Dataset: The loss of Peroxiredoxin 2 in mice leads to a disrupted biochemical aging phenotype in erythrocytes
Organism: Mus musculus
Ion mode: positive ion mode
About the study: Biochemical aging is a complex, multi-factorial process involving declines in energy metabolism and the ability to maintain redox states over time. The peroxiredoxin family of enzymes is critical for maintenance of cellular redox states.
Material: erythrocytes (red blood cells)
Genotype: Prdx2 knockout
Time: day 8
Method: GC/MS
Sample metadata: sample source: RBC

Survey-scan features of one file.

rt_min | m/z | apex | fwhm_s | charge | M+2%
17.21 | 162.9 | 7.2e4 | 2 | - | -
17.21 | 269.2 | 6.0e4 | 1 | - | -
17.22 | 77.1 | 5.8e4 | 6 | - | -
17.22 | 354.4 | 5.7e4 | 1 | - | -
17.23 | 249.1 | 1.1e5 | 2 | - | -
17.23 | 430.2 | 6.6e4 | 4 | - | -
17.23 | 134.1 | 6.9e4 | 1 | - | -
17.24 | 145.3 | 8.8e4 | 3 | - | -
17.24 | 96.8 | 8.8e4 | 2 | - | -
17.24 | 87.2 | 6.0e4 | 1 | - | -
17.24 | 131.2 | 6.2e4 | 3 | - | -
17.24 | 135.1 | 1.0e5 | 2 | 1 | -
17.24 | 145.8 | 7.0e4 | 2 | - | -
17.24 | 431.3 | 6.2e4 | 2 | - | -
17.25 | 265.3 | 9.8e4 | 3 | - | -
17.25 | 219.1 | 5.7e4 | 1 | - | -
17.25 | 71.5 | 6.6e4 | 2 | - | -
17.25 | 414.5 | 6.0e4 | 2 | - | -
17.26 | 194.1 | 6.4e4 | 2 | - | -
17.26 | 222.3 | 7.3e4 | 2 | - | -
17.26 | 117.1 | 6.4e4 | 1 | - | -
17.26 | 119.0 | 6.8e4 | 2 | - | -
17.27 | 266.2 | 1.1e5 | 1 | - | -
17.27 | 210.2 | 8.8e4 | 3 | - | -
17.27 | 96.1 | 2.5e5 | 2 | - | -
17.27 | 163.1 | 6.9e4 | 1 | - | -
17.27 | 195.2 | 5.9e4 | 1 | - | -
17.28 | 134.0 | 5.7e4 | 2 | - | -
17.28 | 268.0 | 1.4e5 | 1 | - | -
17.28 | 132.4 | 9.5e4 | 1 | - | -
17.29 | 356.0 | 6.6e4 | 2 | - | -
17.29 | 315.1 | 6.6e4 | 1 | - | -
17.29 | 429.4 | 1.2e5 | 2 | - | -
17.29 | 250.1 | 8.8e4 | 1 | - | -
17.29 | 96.7 | 8.8e4 | 1 | - | -
17.29 | 103.0 | 6.4e4 | 3 | - | -
17.29 | 117.1 | 6.1e4 | 2 | - | -
17.29 | 326.2 | 1.0e5 | 5 | - | -
17.29 | 95.3 | 7.5e4 | 4 | - | -
17.29 | 250.8 | 6.5e4 | 2 | - | -
17.30 | 204.6 | 1.3e5 | 3 | - | -
17.30 | 278.9 | 6.2e4 | 1 | - | -
17.31 | 176.1 | 6.1e4 | 3 | - | -
17.32 | 85.2 | 6.3e4 | 2 | - | -
17.33 | 206.2 | 2.5e5 | 4 | - | -
17.33 | 149.2 | 9.5e4 | 2 | - | -
17.33 | 430.0 | 8.9e4 | 2 | - | -
17.33 | 356.2 | 7.8e4 | 3 | - | -
17.33 | 339.3 | 7.0e4 | 1 | - | -
17.33 | 145.6 | 7.0e4 | 3 | - | -
17.33 | 251.0 | 6.8e4 | 3 | - | -
17.33 | 194.2 | 7.2e4 | 3 | - | -
17.33 | 163.2 | 7.2e4 | 2 | - | -
17.33 | 133.8 | 6.7e4 | 3 | - | -
17.33 | 97.2 | 6.6e4 | 1 | - | -
17.34 | 279.3 | 7.4e4 | 2 | - | -
17.34 | 135.1 | 1.2e5 | 1 | - | -
17.34 | 192.1 | 1.1e5 | 2 | - | -
17.34 | 134.4 | 7.8e4 | 2 | - | -
17.34 | 253.1 | 5.8e4 | 3 | - | -
17.35 | 280.3 | 1.6e5 | 3 | - | -
17.35 | 343.0 | 1.3e5 | 1 | - | -
17.35 | 178.9 | 7.6e4 | 1 | - | -
17.36 | 416.0 | 7.0e4 | 1 | - | -
17.36 | 131.1 | 6.2e4 | 3 | - | -
17.36 | 119.1 | 6.1e4 | 1 | - | -
17.36 | 295.1 | 6.3e4 | 5 | - | -
17.36 | 399.1 | 6.1e4 | 1 | - | -
17.36 | 249.1 | 1.5e5 | 1 | - | -
17.37 | 355.3 | 1.4e5 | 3 | - | -
17.37 | 72.1 | 1.3e5 | 2 | - | -
17.37 | 415.1 | 1.1e5 | 2 | - | -
17.37 | 324.5 | 7.8e4 | 1 | - | -
17.38 | 97.4 | 7.5e4 | 2 | - | -
17.38 | 310.2 | 7.5e4 | 1 | - | -
17.38 | 204.4 | 6.6e4 | 3 | - | -
17.38 | 146.4 | 1.5e5 | 2 | - | -
17.38 | 129.1 | 9.0e4 | 2 | - | -
17.38 | 339.1 | 8.7e4 | 3 | - | -
17.38 | 401.0 | 7.8e4 | 2 | 1 | -
17.38 | 431.2 | 6.6e4 | 3 | - | -
17.38 | 71.3 | 5.9e4 | 3 | - | -
17.38 | 206.0 | 2.4e5 | 4 | - | -
17.38 | 328.0 | 6.4e4 | 8 | - | -
17.38 | 195.2 | 6.2e4 | 1 | - | -
17.39 | 81.1 | 7.2e4 | 2 | - | -
17.39 | 163.0 | 7.0e4 | 2 | - | -
17.39 | 250.1 | 6.5e4 | 2 | - | -
17.39 | 77.0 | 6.8e4 | 3 | - | -
17.39 | 194.2 | 6.2e4 | 1 | - | -
17.40 | 355.8 | 7.8e4 | 1 | - | -
17.41 | 326.0 | 9.6e4 | 5 | - | -
17.41 | 115.0 | 6.4e4 | 3 | - | -
17.42 | 132.7 | 2.0e5 | 2 | - | -
17.43 | 117.0 | 6.1e4 | 3 | - | -
17.44 | 192.7 | 1.5e5 | 2 | - | -
17.44 | 210.2 | 8.8e4 | 3 | - | -
17.44 | 267.5 | 7.0e4 | 2 | - | -
17.44 | 55.2 | 6.3e4 | 2 | - | -
17.44 | 190.3 | 9.6e4 | 7 | - | -
17.44 | 131.1 | 7.9e4 | 1 | - | -
17.44 | 313.1 | 7.1e4 | 2 | - | -
17.44 | 69.2 | 6.3e4 | 1 | - | -
17.45 | 72.3 | 2.0e5 | 2 | - | -
17.45 | 264.6 | 7.1e4 | 1 | - | -
17.45 | 76.0 | 6.4e4 | 1 | - | -
17.46 | 355.4 | 8.9e4 | 3 | - | -
17.46 | 284.2 | 8.5e4 | 1 | - | -
17.46 | 197.2 | 5.9e4 | 1 | - | -
17.47 | 269.1 | 6.5e4 | 2 | - | -
17.48 | 415.1 | 1.1e5 | 3 | - | -
17.48 | 204.6 | 9.5e4 | 3 | - | -
17.48 | 340.2 | 8.6e4 | 3 | - | -
17.48 | 71.2 | 6.6e4 | 1 | - | -
17.48 | 89.0 | 6.0e4 | 1 | - | -
17.49 | 205.2 | 1.7e5 | 5 | - | -
17.49 | 204.2 | 1.3e5 | 4 | - | -
17.49 | 356.2 | 8.1e4 | 2 | - | -
17.49 | 357.2 | 7.7e4 | 2 | - | -
17.49 | 284.3 | 6.5e4 | 2 | - | -
17.49 | 279.7 | 6.4e4 | 3 | - | -
17.49 | 311.0 | 6.2e4 | 4 | - | -
17.49 | 59.1 | 8.6e4 | 4 | - | -
17.49 | 280.2 | 8.4e4 | 2 | - | -
17.49 | 416.2 | 7.1e4 | 4 | - | -
17.50 | 77.1 | 7.7e4 | 2 | - | -
17.50 | 268.1 | 5.9e4 | 6 | - | -
17.50 | 344.0 | 5.8e4 | 2 | - | -
17.50 | 399.2 | 5.7e4 | 2 | - | -
17.51 | 355.1 | 1.9e5 | 12 | - | -
17.51 | 145.3 | 5.8e4 | 3 | - | -
17.51 | 401.2 | 6.6e4 | 1 | - | -
17.51 | 324.4 | 7.2e4 | 1 | - | -
17.51 | 178.3 | 6.5e4 | 1 | - | -
17.52 | 222.2 | 7.7e4 | 1 | - | -
17.52 | 72.1 | 1.1e5 | 2 | - | -
17.52 | 57.2 | 5.8e4 | 2 | - | -
17.52 | 135.4 | 5.8e4 | 3 | - | -
17.53 | 190.2 | 7.6e4 | 1 | - | -
17.53 | 250.1 | 6.1e4 | 1 | - | -
17.53 | 193.1 | 2.2e5 | 14 | - | -
17.53 | 251.1 | 7.5e4 | 3 | - | -
17.53 | 132.4 | 9.5e4 | 1 | - | -
17.53 | 177.1 | 9.2e4 | 4 | - | -
17.53 | 71.4 | 6.9e4 | 2 | - | -
17.53 | 134.1 | 6.7e4 | 6 | - | -
17.54 | 59.2 | 8.0e4 | 5 | - | -
17.54 | 225.0 | 5.7e4 | 2 | - | -
17.55 | 340.3 | 6.2e4 | 1 | - | -
17.55 | 145.8 | 5.8e4 | 2 | - | -
17.55 | 295.2 | 7.6e4 | 1 | - | -
17.55 | 130.8 | 6.0e4 | 3 | - | -
17.56 | 280.2 | 1.2e5 | 3 | - | -
17.56 | 328.1 | 7.1e4 | 2 | - | -
17.56 | 162.8 | 6.6e4 | 1 | - | -
17.56 | 219.1 | 6.0e4 | 3 | - | -
17.57 | 254.2 | 5.8e4 | 1 | - | -
17.57 | 204.5 | 6.5e4 | 3 | - | -
17.57 | 339.9 | 6.3e4 | 8 | - | -
17.57 | 357.2 | 5.9e4 | 2 | - | -
17.58 | 203.7 | 7.8e4 | 3 | - | -
17.58 | 117.0 | 6.0e4 | 5 | - | -
17.58 | 265.1 | 1.2e5 | 8 | - | -
17.58 | 197.2 | 5.8e4 | 1 | - | -
17.58 | 325.3 | 1.2e5 | 3 | - | -
17.58 | 119.0 | 7.2e4 | 14 | - | -
17.59 | 132.0 | 7.6e4 | 3 | - | -
17.60 | 340.3 | 1.2e5 | 3 | - | -
17.60 | 148.1 | 1.1e5 | 3 | - | -
17.60 | 401.0 | 6.2e4 | 3 | - | -
17.60 | 430.2 | 8.9e4 | 4 | - | -
17.60 | 280.2 | 8.8e4 | 2 | - | -
17.61 | 269.2 | 6.4e4 | 2 | - | -
17.61 | 239.1 | 9.2e4 | 1 | - | -
17.61 | 328.9 | 6.6e4 | 3 | - | -
17.62 | 205.8 | 2.0e5 | 5 | - | -
17.62 | 268.3 | 7.3e4 | 2 | - | -
17.62 | 190.0 | 7.1e4 | 3 | - | -
17.62 | 250.3 | 5.7e4 | 1 | - | -
17.62 | 283.3 | 1.1e5 | 4 | - | -
17.62 | 176.8 | 7.0e4 | 6 | - | -
17.62 | 102.9 | 5.7e4 | 3 | - | -
17.63 | 132.6 | 1.3e5 | 2 | - | -
17.63 | 118.9 | 8.4e4 | 1 | - | -
17.63 | 354.8 | 1.3e5 | 2 | - | -
17.63 | 204.1 | 6.7e4 | 2 | - | -
17.63 | 279.2 | 6.4e4 | 4 | - | -
17.64 | 280.3 | 1.2e5 | 5 | - | -
17.64 | 279.8 | 7.4e4 | 8 | - | -
17.64 | 269.1 | 6.3e4 | 3 | - | -
17.65 | 205.5 | 1.8e5 | 3 | - | -
17.65 | 325.9 | 6.9e4 | 1 | - | -
17.65 | 401.4 | 6.8e4 | 2 | - | -
17.65 | 144.9 | 5.7e4 | 2 | - | -
17.65 | 265.1 | 1.1e5 | 3 | - | -
17.65 | 430.1 | 9.0e4 | 3 | - | -
17.66 | 210.1 | 9.6e4 | 5 | - | -
17.66 | 149.1 | 8.3e4 | 3 | - | -
17.67 | 132.6 | 1.2e5 | 3 | - | -
17.67 | 326.2 | 9.2e4 | 10 | - | -
